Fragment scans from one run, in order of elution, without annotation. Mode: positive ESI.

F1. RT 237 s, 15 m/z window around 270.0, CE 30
**abundant (> 50 %)** 157.065 175.075 217.086
**low abundance (≤ 15 %)** 118.065 129.070 158.068 176.078 187.020 218.089 251.036

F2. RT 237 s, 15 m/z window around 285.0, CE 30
**abundant (> 50 %)** 281.078
**less abundant (15–50 %)** 171.028 175.075 226.893 282.082
**low abundance (≤ 15 %)** 51.941 57.070 69.071 72.938 83.086 91.055 117.070 157.065 159.071 176.079 177.081 180.888 208.882 217.086 218.868 219.091 236.878 251.037 254.888 264.873 279.093 282.883 283.263

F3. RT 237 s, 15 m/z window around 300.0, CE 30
**abundant (> 50 %)** 218.868 226.893 235.064 251.036
**less abundant (15–50 %)** 51.941 56.966 57.071 67.055 69.070 72.938 81.070 84.960 90.948 91.055 95.086 109.102 117.070 123.080 135.080 208.883 219.874 236.878 253.075 254.888 258.865 268.904 272.855 276.874

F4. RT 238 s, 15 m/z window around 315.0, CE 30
**abundant (> 50 %)** 251.036 311.039
**less abundant (15–50 %)** 72.938 91.054 144.081 187.020 187.075 189.036 226.894 233.025 252.040
**low abundance (≤ 15 %)** 51.941 55.055 57.071 59.061 81.070 90.948 93.037 95.086 117.070 218.868 236.878 264.872 282.883 311.141 312.042 314.855 315.159

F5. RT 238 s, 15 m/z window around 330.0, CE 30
**abundant (> 50 %)** 155.070 239.154
**less abundant (15–50 %)** 93.037 175.039 240.157 251.037 315.186 316.193
**low abundance (≤ 15 %)** 51.941 57.071 72.938 74.097 75.027 79.022 91.054 107.049 117.070 123.081 134.027 157.065 167.070 210.127 226.894 235.064 272.143 317.197 325.291 329.102

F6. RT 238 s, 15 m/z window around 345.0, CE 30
**abundant (> 50 %)** 58.066 84.960 93.037 251.036 329.323 342.263 343.048
**less abundant (15–50 %)** 69.071 75.027 77.042 81.070 91.059 102.971 105.074 123.117 157.065 235.064 301.038 319.049 330.328 343.267 344.052
**low abundance (≤ 15 %)** 57.071 72.938 79.022 95.086 149.071 187.021

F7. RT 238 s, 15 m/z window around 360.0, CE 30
**abundant (> 50 %)** 157.065
**less abundant (15–50 %)** 129.070 199.075 235.064 251.036 289.015 317.010 359.021
**low abundance (≤ 15 %)** 56.966 58.066 70.959 143.085 158.068 171.080 173.060 187.020 215.037 227.016 253.074 271.004 273.021 275.000 291.015 293.011 306.993 315.033 325.003 360.024

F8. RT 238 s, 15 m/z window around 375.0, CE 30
**abundant (> 50 %)** 251.036
**less abundant (15–50 %)** 91.055 187.020 189.036 233.026 340.976
**low abundance (≤ 15 %)** 72.938 81.034 90.948 117.070 164.999 166.979 179.015 188.023 191.036 207.011 217.031 219.086 235.063 237.097 249.040 252.039 257.095 322.966 341.980 352.977

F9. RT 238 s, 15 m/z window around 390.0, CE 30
**abundant (> 50 %)** 235.064
**less abundant (15–50 %)** 251.036 253.074
**low abundance (≤ 15 %)** 56.966 69.070 91.055 115.075 149.023 157.065 187.020 217.053 236.067 254.077 359.021

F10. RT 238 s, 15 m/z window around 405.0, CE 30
**abundant (> 50 %)** 251.036
**less abundant (15–50 %)** 187.020 233.026
**low abundance (≤ 15 %)** 72.938 91.055 189.036 249.041 252.039

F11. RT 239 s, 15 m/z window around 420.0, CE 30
**abundant (> 50 %)** 178.032
**less abundant (15–50 %)** 150.037 415.169
**low abundance (≤ 15 %)** 71.086 72.081 137.059 149.023 179.035 180.027 191.037 251.036 253.037 416.172 417.152

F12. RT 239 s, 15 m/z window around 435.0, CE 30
**abundant (> 50 %)** 251.036 433.111
**less abundant (15–50 %)** 56.966 57.071 59.050 69.071 70.066 72.938 81.071 90.948 91.055 97.065 109.102 117.070 157.064 161.096 187.021 189.043 207.054 207.091 209.117 235.064 237.113 359.023 387.200 411.238 428.133 429.137

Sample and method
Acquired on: Thermo Q Exactive Orbitrap
This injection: run type: standard; method: positive ion mode, C18 reversed phase; material: small molecule standard mixes; chromatography: Reversed phase; Thermo Hypersil GOLD aQ C18 (100 x 2.1mm,1.9um); sample source: standards (STD); pulldowngroup: standards
Title: The native small molecule interaction landscape of transcription factors and essential enzymes in E. coli
